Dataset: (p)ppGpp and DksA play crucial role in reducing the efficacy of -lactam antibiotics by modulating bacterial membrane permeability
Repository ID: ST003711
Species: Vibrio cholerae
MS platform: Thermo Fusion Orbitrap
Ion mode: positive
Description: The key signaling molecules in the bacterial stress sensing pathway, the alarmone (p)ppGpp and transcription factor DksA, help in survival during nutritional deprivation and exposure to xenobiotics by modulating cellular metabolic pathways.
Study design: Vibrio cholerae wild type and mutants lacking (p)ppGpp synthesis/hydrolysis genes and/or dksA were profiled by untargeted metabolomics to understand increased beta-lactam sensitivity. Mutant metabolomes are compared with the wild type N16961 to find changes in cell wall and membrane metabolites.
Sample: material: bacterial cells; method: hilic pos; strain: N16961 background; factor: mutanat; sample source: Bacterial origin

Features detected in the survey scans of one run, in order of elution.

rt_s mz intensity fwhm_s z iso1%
104 801.740 1.8e4 9 - -
104 836.646 1.7e4 9 - -
104 813.720 1.6e4 7 - -
104 822.670 1.5e4 12 - -
104 842.638 1.4e4 11 - -
104 802.776 1.4e4 5 - -
104 857.576 1.2e4 9 - -
104 150.113 9.5e3 39 - -
104 430.244 8.8e3 27 - -
104 805.734 8.0e3 11 - -
104 381.217 6.7e3 16 - -
104 215.125 5.8e3 20 - -
104 285.098 5.5e3 16 - -
106 750.932 4.5e4 11 - -
106 760.917 2.6e4 9 - -
106 122.081 2.4e4 32 - -
106 738.952 2.2e4 9 - -
106 781.846 2.1e4 7 - -
106 319.304 1.6e4 11 - -
106 740.949 1.3e4 7 - -
106 681.484 1.2e4 27 - -
106 762.914 1.1e4 9 - -
106 742.946 1.1e4 7 - -
106 448.254 7.4e3 25 - -
106 288.290 5.2e3 12 - -
107 734.993 2.7e4 44 - -
107 663.454 1.1e4 28 - -
107 896.002 1.1e4 14 1 73
107 894.004 1.0e4 11 - -
107 334.303 6.7e3 35 - -
107 359.984 5.7e3 30 - -
107 612.182 4.4e3 16 - -
109 732.996 2.6e4 42 - -
109 343.296 2.1e4 9 - -
109 116.053 6.7e3 23 - -
109 286.310 6.4e3 12 - -
111 150.055 2.7e4 12 - -
111 137.046 2.2e4 25 - -
111 364.261 1.3e4 12 - -
111 540.832 7.1e3 23 - -
111 759.223 6.7e3 30 - -
111 428.020 6.4e3 34 - -
111 991.544 6.4e3 12 - -
111 170.096 5.7e3 32 - -
111 251.205 5.2e3 18 - -
111 154.086 5.0e3 11 - -
111 323.299 4.5e3 37 - -
113 176.092 3.8e4 12 - -
113 158.081 2.4e4 25 - -
113 736.990 1.8e4 46 - -
113 111.055 9.2e3 34 - -
113 251.150 7.0e3 21 - -
113 340.125 6.3e3 20 - -
113 885.038 6.1e3 35 - -
113 436.254 5.7e3 20 - -
113 685.204 5.6e3 42 - -
114 214.155 1.7e4 18 - -
114 156.984 1.3e4 50 - -
114 743.982 8.5e3 37 - -
114 521.984 7.1e3 37 - -
114 445.120 5.5e3 12 - -
114 468.980 4.1e3 11 - -
116 627.990 8.7e3 20 - -
116 482.022 8.0e3 37 - -
116 430.017 7.9e3 23 - -
116 238.228 7.3e3 16 - -
116 728.524 5.1e3 18 - -
118 560.528 2.2e4 35 - -
118 170.081 1.9e4 16 - -
118 456.519 6.5e3 37 - -
120 360.363 1.3e4 11 - -
120 264.108 7.8e3 21 - -
120 567.518 7.8e3 39 - -
120 623.996 5.2e3 20 - -
121 360.977 3.9e4 50 - -
121 714.030 1.3e4 44 - -
121 161.092 9.2e3 14 - -
121 724.030 6.1e3 19 - -
123 738.528 4.7e4 7 - -
123 728.005 3.7e4 44 - -
123 883.540 3.3e4 39 - -
123 764.544 3.1e4 7 - -
123 724.530 3.1e4 41 - -
123 718.022 2.7e4 42 - -
123 305.976 2.1e4 42 - -
123 362.974 1.8e4 46 - -
123 736.513 1.3e4 7 - -
123 246.097 1.2e4 21 - -
123 870.579 7.8e3 28 - -
123 719.539 7.8e3 39 - -
123 682.990 7.3e3 28 - -
123 820.071 7.2e3 30 - -
123 350.512 5.7e3 35 - -
123 351.511 5.2e3 16 - -
123 564.023 4.7e3 14 - -
123 250.976 4.2e3 14 - -
125 356.983 1.8e4 44 - -
125 722.016 1.2e4 41 - -
125 349.514 1.1e4 39 - -
125 402.517 8.9e3 30 - -
125 290.003 6.8e3 37 - -
125 464.986 5.8e3 30 - -
127 725.529 2.5e4 37 - -
127 882.541 2.4e4 37 - -
127 610.056 1.6e4 25 - -
127 517.990 7.6e3 39 - -
127 490.233 6.7e3 21 - -
127 485.018 6.6e3 25 - -
127 309.971 6.4e3 35 - -
127 144.066 5.0e3 28 - -
127 619.523 4.8e3 18 - -
127 611.185 4.4e3 14 - -
129 885.537 2.2e4 37 - -
129 416.557 1.7e4 30 - -
129 876.570 1.2e4 23 - -
129 616.527 8.5e3 34 - -
129 727.526 8.5e3 37 - -
129 466.984 6.3e3 37 - -
129 457.517 4.7e3 19 - -
130 723.532 3.2e4 39 - -
130 716.026 2.1e4 44 - -
130 337.051 2.0e4 26 - -
130 139.050 1.9e4 34 - -
130 881.543 1.8e4 39 - -
130 628.382 1.6e4 14 - -
130 887.534 1.4e4 39 1 62
130 555.554 1.2e4 28 - -
130 615.528 9.4e3 14 - -
130 375.017 8.9e3 37 - -
130 868.083 8.6e3 23 - -
130 484.019 8.2e3 34 - -
130 348.515 7.8e3 41 - -
130 618.524 7.3e3 37 - -
130 929.074 5.9e3 26 - -
132 234.041 3.0e4 28 - -
132 426.262 1.6e4 18 - -
132 130.086 1.4e4 16 - -
132 722.052 1.3e4 28 - -
132 984.075 1.1e4 25 - -
132 108.993 1.0e4 41 - -
132 192.175 6.4e3 26 - -
132 607.560 5.8e3 14 - -
132 347.516 5.0e3 19 - -
132 345.003 4.5e3 28 - -
134 551.560 1.5e4 30 - -
134 725.050 1.4e4 26 - -
134 102.128 1.2e4 108 - -
134 121.040 1.2e4 30 - -
134 73.034 1.1e4 19 - -
134 550.562 1.0e4 23 - -
134 284.047 7.7e3 26 - -
134 684.568 6.5e3 14 - -
134 926.079 6.2e3 28 - -
134 711.303 5.2e3 11 - -
134 713.302 5.1e3 23 - -
134 992.543 4.9e3 23 - -
134 715.301 4.5e3 16 - -
136 341.045 2.1e4 25 - -
136 566.519 1.8e4 39 - -
136 291.038 1.7e4 28 - -
136 712.567 1.6e4 26 - -
136 310.550 1.5e4 18 - -
136 519.987 1.2e4 41 - -
136 368.546 1.1e4 23 - -
136 429.019 9.7e3 41 - -
136 739.569 8.4e3 26 - -
136 672.911 7.7e3 46 - -
136 523.562 7.2e3 23 - -
136 288.041 6.8e3 30 - -
136 198.064 6.3e3 19 - -
136 989.546 6.3e3 32 - -
136 507.046 6.2e3 25 - -
136 694.924 5.7e3 41 - -
136 687.563 5.5e3 23 - -
136 396.046 5.2e3 25 - -
136 126.037 4.8e3 11 - -
136 251.067 4.4e3 18 - -
136 504.049 4.4e3 9 - -
137 656.070 5.0e4 34 - -
137 472.555 4.9e4 28 - -
137 562.525 4.6e4 39 - -
137 339.049 4.4e4 26 - -
137 563.524 4.4e4 39 - -
137 564.522 4.0e4 39 - -
137 473.554 3.8e4 28 - -
137 561.527 3.4e4 41 - -
137 611.055 3.0e4 30 - -
137 367.548 3.0e4 19 - -
137 722.533 2.9e4 37 - -
137 363.554 2.6e4 21 - -
137 312.547 2.5e4 21 - -
137 884.538 2.4e4 39 - -
137 397.045 2.4e4 28 - -
137 505.048 2.3e4 26 - -
137 284.331 2.3e4 14 1 21
137 394.049 2.2e4 32 - -
137 721.534 1.9e4 39 - -
137 390.055 1.6e4 25 - -
137 666.054 1.6e4 26 - -
137 307.973 1.5e4 41 - -
